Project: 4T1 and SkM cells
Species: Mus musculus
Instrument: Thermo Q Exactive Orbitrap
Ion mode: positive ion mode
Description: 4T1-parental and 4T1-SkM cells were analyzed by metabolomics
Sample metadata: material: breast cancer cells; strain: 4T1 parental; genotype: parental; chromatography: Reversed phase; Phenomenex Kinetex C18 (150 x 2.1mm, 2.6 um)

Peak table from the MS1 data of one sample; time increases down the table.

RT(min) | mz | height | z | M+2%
4.27 | 316.891 | 5.7e4 | - | -
4.27 | 188.960 | 4.3e4 | - | -
4.27 | 209.043 | 3.8e4 | - | -
4.27 | 112.519 | 2.5e5 | - | -
4.27 | 99.515 | 9.3e4 | - | -
4.27 | 142.967 | 9.0e4 | - | -
4.27 | 120.025 | 6.6e4 | - | -
4.27 | 277.860 | 5.5e4 | - | -
4.27 | 354.284 | 5.0e4 | - | -
4.27 | 179.991 | 4.6e4 | - | -
4.27 | 110.060 | 3.6e4 | - | -
4.28 | 96.961 | 3.6e5 | - | -
4.28 | 88.509 | 4.2e5 | - | -
4.28 | 217.979 | 7.0e4 | - | -
4.29 | 138.991 | 1.5e5 | - | -
4.29 | 109.989 | 7.7e4 | - | -
4.29 | 91.524 | 4.6e4 | - | -
4.29 | 211.169 | 3.3e4 | - | -
4.29 | 167.107 | 5.3e4 | - | -
4.29 | 69.994 | 4.5e4 | - | -
4.29 | 199.169 | 4.0e4 | - | -
4.29 | 96.044 | 3.5e4 | - | -
4.30 | 139.963 | 4.3e5 | - | -
4.30 | 191.001 | 8.2e4 | - | -
4.30 | 117.529 | 4.8e4 | - | -
4.30 | 90.507 | 4.1e5 | - | -
4.30 | 117.028 | 3.7e5 | - | -
4.30 | 133.975 | 1.5e5 | - | -
4.30 | 127.112 | 3.9e4 | - | -
4.31 | 313.928 | 4.7e4 | - | -
4.31 | 89.002 | 6.9e4 | - | -
4.31 | 136.022 | 4.2e4 | - | -
4.32 | 176.499 | 5.3e4 | - | -
4.32 | 128.107 | 4.8e4 | - | -
4.32 | 417.846 | 4.0e4 | - | -
4.32 | 169.086 | 3.7e4 | - | -
4.33 | 112.520 | 2.5e5 | - | -
4.33 | 117.028 | 3.2e5 | - | -
4.33 | 72.937 | 2.9e5 | - | -
4.33 | 109.515 | 9.5e4 | - | -
4.33 | 101.984 | 5.2e4 | - | -
4.34 | 290.912 | 6.9e4 | - | -
4.34 | 160.969 | 6.4e4 | - | -
4.34 | 608.088 | 5.8e4 | - | -
4.34 | 286.892 | 5.1e4 | - | -
4.34 | 306.892 | 5.0e4 | - | -
4.34 | 267.901 | 4.7e4 | - | -
4.34 | 87.055 | 4.5e4 | - | -
4.34 | 198.011 | 4.1e4 | - | -
4.34 | 173.996 | 4.1e4 | - | -
4.34 | 175.957 | 3.2e4 | - | -
4.34 | 100.029 | 6.3e4 | - | -
4.34 | 78.500 | 5.0e4 | - | -
4.34 | 145.954 | 4.5e4 | - | -
4.35 | 138.991 | 1.1e5 | - | -
4.35 | 126.989 | 6.5e4 | - | -
4.35 | 289.927 | 6.0e4 | - | -
4.35 | 191.956 | 4.4e4 | - | -
4.35 | 137.964 | 4.0e4 | - | -
4.35 | 83.517 | 5.1e4 | - | -
4.35 | 168.990 | 4.4e4 | - | -
4.35 | 69.495 | 3.7e4 | - | -
4.36 | 111.023 | 1.6e5 | - | -
4.36 | 127.979 | 7.7e4 | - | -
4.36 | 129.091 | 3.8e4 | - | -
4.36 | 116.962 | 3.6e4 | - | -
4.36 | 239.935 | 3.6e4 | - | -
4.36 | 129.979 | 3.2e5 | - | -
4.36 | 114.971 | 3.0e5 | - | -
4.36 | 235.959 | 4.6e4 | - | -
4.36 | 104.523 | 3.9e4 | - | -
4.36 | 145.000 | 3.5e4 | - | -
4.37 | 96.961 | 2.6e5 | - | -
4.37 | 157.974 | 2.1e5 | - | -
4.37 | 174.976 | 7.8e4 | - | -
4.37 | 126.103 | 5.0e4 | - | -
4.37 | 288.890 | 4.1e4 | - | -
4.37 | 191.962 | 4.1e4 | - | -
4.37 | 170.981 | 4.1e4 | - | -
4.37 | 234.947 | 4.7e4 | - | -
4.37 | 83.085 | 4.2e4 | - | -
4.38 | 126.989 | 6.4e4 | - | -
4.38 | 105.016 | 5.9e4 | - | -
4.38 | 115.968 | 4.5e4 | - | -
4.38 | 69.070 | 4.1e4 | - | -
4.39 | 133.975 | 1.7e5 | - | -
4.39 | 112.520 | 1.5e5 | - | -
4.39 | 89.002 | 5.7e4 | - | -
4.39 | 115.979 | 4.5e4 | - | -
4.39 | 87.080 | 3.6e4 | - | -
4.39 | 140.962 | 2.4e5 | - | -
4.39 | 160.973 | 1.1e5 | - | -
4.39 | 263.057 | 5.9e4 | - | -
4.39 | 109.989 | 5.3e4 | - | -
4.39 | 94.547 | 3.2e4 | - | -
4.40 | 176.953 | 5.7e4 | - | -
4.40 | 118.050 | 4.2e4 | - | -
4.40 | 178.975 | 3.7e4 | - | -
4.41 | 135.970 | 7.9e4 | - | -
4.41 | 247.964 | 3.5e4 | - | -
4.41 | 112.520 | 1.4e5 | - | -
4.41 | 126.989 | 6.0e4 | - | -
4.42 | 124.059 | 4.2e4 | - | -
4.42 | 168.010 | 3.7e4 | - | -
4.42 | 190.003 | 3.5e4 | - | -
4.42 | 212.000 | 3.4e4 | - | -
4.42 | 177.980 | 7.6e4 | - | -
4.42 | 190.988 | 5.6e4 | - | -
4.43 | 97.968 | 2.2e5 | - | -
4.43 | 132.975 | 1.1e5 | - | -
4.43 | 89.008 | 9.1e4 | - | -
4.43 | 118.942 | 7.4e4 | - | -
4.43 | 138.980 | 5.7e4 | - | -
4.43 | 259.894 | 4.2e4 | - | -
4.43 | 155.070 | 3.7e4 | - | -
4.43 | 248.900 | 3.6e4 | - | -
4.43 | 217.954 | 3.5e4 | - | -
4.43 | 202.971 | 3.0e4 | - | -
4.44 | 87.004 | 1.9e5 | - | -
4.44 | 142.962 | 1.8e5 | - | -
4.44 | 108.517 | 1.6e5 | - | -
4.44 | 101.509 | 7.4e4 | - | -
4.44 | 77.001 | 4.4e4 | - | -
4.44 | 103.956 | 3.4e4 | - | -
4.44 | 103.087 | 3.3e4 | - | -
4.44 | 151.112 | 3.1e4 | - | -
4.44 | 68.993 | 3.3e5 | - | -
4.44 | 116.972 | 9.8e4 | - | -
4.44 | 143.963 | 3.7e4 | - | -
4.44 | 129.091 | 3.2e4 | - | -
4.44 | 203.067 | 3.1e4 | - | -
4.45 | 104.512 | 3.2e4 | - | -
4.46 | 100.014 | 7.7e4 | - | -
4.46 | 114.021 | 6.8e4 | - | -
4.46 | 121.966 | 6.4e4 | - | -
4.46 | 153.956 | 3.3e4 | - | -
4.47 | 145.990 | 3.5e4 | - | -
4.47 | 191.956 | 3.0e4 | - | -
4.48 | 130.977 | 8.6e4 | - | -
4.48 | 141.978 | 5.3e4 | - | -
4.48 | 78.500 | 4.8e4 | - | -
4.48 | 138.055 | 3.8e4 | - | -
4.48 | 173.977 | 3.7e4 | - | -
4.48 | 139.999 | 3.1e4 | - | -
4.48 | 99.515 | 2.9e4 | - | -
4.48 | 133.101 | 2.7e4 | - | -
4.48 | 137.964 | 2.7e4 | - | -
4.48 | 259.894 | 2.7e4 | - | -
4.49 | 90.948 | 1.6e5 | - | -
4.49 | 187.964 | 5.7e4 | - | -
4.49 | 115.968 | 3.7e4 | - | -
4.49 | 83.517 | 3.5e4 | - | -
4.49 | 170.488 | 2.3e4 | - | -
4.50 | 118.028 | 3.0e4 | - | -
4.50 | 247.965 | 2.9e4 | - | -
4.51 | 149.940 | 3.0e5 | - | -
4.51 | 158.972 | 1.2e5 | - | -
4.51 | 126.989 | 7.1e4 | - | -
4.51 | 135.945 | 5.3e4 | - | -
4.51 | 252.943 | 3.7e4 | - | -
4.51 | 103.956 | 3.3e4 | - | -
4.51 | 116.962 | 2.8e4 | - | -
4.51 | 126.091 | 3.0e4 | - | -
4.51 | 156.102 | 2.7e4 | - | -
4.51 | 137.096 | 2.5e4 | - | -
4.52 | 90.008 | 1.2e5 | - | -
4.52 | 211.940 | 6.0e4 | - | -
4.52 | 181.028 | 3.1e4 | - | -
4.52 | 123.964 | 2.7e4 | - | -
4.53 | 181.996 | 4.5e4 | - | -
4.53 | 132.035 | 2.8e4 | - | -
4.54 | 198.977 | 4.1e4 | - | -
4.54 | 584.088 | 3.9e4 | - | -
4.54 | 143.011 | 2.8e4 | - | -
4.54 | 128.042 | 2.2e4 | - | -
4.55 | 151.937 | 1.0e5 | - | -
4.55 | 118.967 | 7.3e4 | - | -
4.55 | 126.989 | 6.0e4 | - | -
4.55 | 194.096 | 2.7e4 | - | -
4.55 | 100.033 | 2.2e5 | - | -
4.55 | 108.958 | 1.1e5 | - | -
4.56 | 197.117 | 2.7e4 | - | -
4.57 | 268.104 | 3.1e4 | - | -
4.57 | 187.133 | 3.0e4 | - | -
4.57 | 109.989 | 2.4e4 | - | -
4.58 | 78.999 | 3.8e4 | - | -
4.58 | 248.900 | 3.5e4 | - | -
4.58 | 191.956 | 2.3e4 | - | -
4.59 | 136.953 | 5.1e4 | - | -
4.59 | 106.029 | 3.0e4 | - | -
4.59 | 99.514 | 2.9e4 | - | -
4.59 | 97.040 | 2.6e4 | - | -
4.60 | 103.956 | 2.8e4 | - | -
4.61 | 113.035 | 4.8e4 | - | -
4.61 | 179.493 | 2.9e4 | - | -
4.61 | 112.956 | 2.7e4 | - | -
4.61 | 82.065 | 2.3e4 | - | -
4.62 | 173.956 | 3.1e4 | - | -
4.62 | 166.086 | 2.7e4 | - | -
4.62 | 124.956 | 2.6e4 | - | -
4.62 | 118.032 | 2.2e4 | - | -
4.63 | 126.990 | 7.2e4 | - | -
4.63 | 173.977 | 3.1e4 | - | -
4.63 | 303.921 | 3.0e4 | - | -
4.63 | 142.123 | 2.3e4 | - | -
4.63 | 126.091 | 2.2e4 | - | -
4.63 | 104.008 | 2.0e4 | - | -
4.63 | 100.033 | 2.3e5 | - | -
4.63 | 161.970 | 1.2e5 | - | -
4.63 | 173.985 | 5.9e4 | - | -
4.63 | 108.536 | 4.0e4 | - | -
4.63 | 103.087 | 2.5e4 | - | -
4.63 | 199.001 | 2.5e4 | - | -
4.63 | 140.069 | 2.4e4 | - | -
4.64 | 125.961 | 4.7e4 | - | -
4.64 | 143.011 | 2.8e4 | - | -
4.64 | 133.968 | 2.3e4 | - | -
4.65 | 119.085 | 2.1e4 | - | -
4.65 | 183.985 | 7.1e4 | - | -
4.65 | 112.520 | 5.8e4 | - | -
4.65 | 166.943 | 2.4e4 | - | -
4.68 | 171.034 | 2.0e4 | - | -
4.68 | 178.975 | 3.3e4 | - | -
4.68 | 90.020 | 2.3e4 | - | -
4.68 | 174.112 | 2.1e4 | - | -
4.68 | 160.984 | 1.9e4 | - | -
4.68 | 137.964 | 1.9e4 | - | -
4.69 | 113.036 | 3.5e4 | - | -
4.69 | 130.509 | 2.4e4 | - | -
4.69 | 193.999 | 1.9e4 | - | -
4.69 | 112.520 | 4.4e4 | - | -
4.69 | 209.153 | 1.9e4 | - | -
4.70 | 129.055 | 3.8e4 | - | -
4.70 | 133.101 | 2.7e4 | - | -
4.70 | 146.053 | 2.3e4 | - | -
4.70 | 225.987 | 2.3e4 | - | -
4.71 | 197.117 | 2.2e4 | - | -
4.72 | 163.940 | 2.6e4 | - | -
4.72 | 127.087 | 2.4e4 | - | -
4.73 | 107.085 | 2.1e4 | - | -
4.74 | 169.006 | 2.3e4 | - | -
4.74 | 70.514 | 2.1e4 | - | -
4.75 | 124.978 | 2.3e4 | - | -
4.75 | 198.977 | 2.4e4 | - | -
4.75 | 104.532 | 2.3e4 | - | -
4.75 | 130.123 | 2.2e4 | - | -
4.76 | 112.519 | 2.9e4 | - | -
4.77 | 172.133 | 2.2e4 | - | -
4.77 | 225.185 | 1.9e4 | - | -
4.77 | 100.033 | 2.0e5 | - | -
4.77 | 183.985 | 6.6e4 | - | -
4.77 | 217.998 | 2.3e4 | - | -
4.77 | 201.148 | 2.2e4 | - | -
4.77 | 103.956 | 1.8e4 | - | -
4.78 | 277.965 | 2.2e4 | - | -
4.78 | 115.087 | 2.2e4 | - | -
4.78 | 76.076 | 1.9e4 | - | -
4.79 | 197.117 | 2.1e4 | - | -
4.79 | 215.164 | 1.8e4 | - | -
4.80 | 144.992 | 2.8e4 | - | -
4.80 | 89.008 | 2.3e4 | - | -
4.80 | 158.981 | 2.1e4 | - | -
4.80 | 135.003 | 1.6e4 | - | -
4.80 | 127.050 | 2.6e4 | - | -
4.80 | 172.996 | 2.0e4 | - | -
4.80 | 109.065 | 1.9e4 | - | -
4.80 | 145.954 | 1.9e4 | - | -
4.80 | 241.998 | 1.7e4 | - | -
4.82 | 117.055 | 2.2e4 | - | -
4.82 | 67.510 | 2.0e4 | - | -
4.82 | 107.031 | 2.5e4 | - | -
4.82 | 106.029 | 2.1e4 | - | -
4.83 | 269.247 | 1.9e4 | - | -
4.83 | 113.035 | 3.2e4 | - | -
4.83 | 235.169 | 2.5e4 | - | -
4.83 | 173.001 | 2.2e4 | - | -
4.83 | 107.085 | 2.0e4 | - | -
4.84 | 225.987 | 2.0e4 | - | -
4.85 | 130.509 | 2.6e4 | - | -
4.85 | 107.517 | 1.7e4 | - | -
4.86 | 145.990 | 1.8e4 | - | -
4.86 | 140.082 | 1.7e4 | - | -
4.87 | 111.080 | 1.6e4 | - | -
4.88 | 112.520 | 3.7e4 | - | -
4.88 | 119.014 | 2.7e4 | - | -
4.88 | 214.089 | 2.1e4 | - | -
4.88 | 98.016 | 2.0e4 | - | -
4.89 | 225.185 | 1.9e4 | - | -
4.89 | 114.017 | 1.7e4 | - | -
4.90 | 133.101 | 2.4e4 | - | -
4.90 | 172.097 | 1.8e4 | - | -
4.90 | 113.035 | 3.1e4 | - | -
4.91 | 153.033 | 2.2e4 | - | -
4.91 | 110.522 | 4.2e5 | - | -
4.91 | 113.529 | 2.5e4 | - | -
4.91 | 302.914 | 2.2e4 | - | -
4.91 | 113.096 | 2.1e4 | - | -
4.91 | 140.002 | 2.1e4 | - | -
4.91 | 154.086 | 2.0e4 | - | -
4.91 | 178.086 | 1.9e4 | - | -
4.91 | 73.532 | 1.7e4 | - | -
4.91 | 188.128 | 1.7e4 | - | -
4.93 | 83.037 | 3.0e4 | - | -
4.93 | 67.510 | 2.7e4 | - | -
4.93 | 93.015 | 2.5e4 | - | -
4.93 | 197.117 | 2.2e4 | - | -
4.93 | 127.050 | 2.2e4 | - | -
4.93 | 103.532 | 1.8e4 | - | -
4.93 | 297.242 | 1.7e4 | - | -
4.93 | 299.149 | 1.7e4 | - | -
4.93 | 111.080 | 2.4e4 | - | -
4.93 | 130.522 | 2.0e4 | - | -
4.93 | 165.091 | 1.9e4 | - | -
4.94 | 89.008 | 2.0e4 | - | -
4.95 | 152.071 | 1.6e4 | - | -
4.97 | 126.091 | 2.4e4 | - | -
4.99 | 110.522 | 4.2e5 | - | -
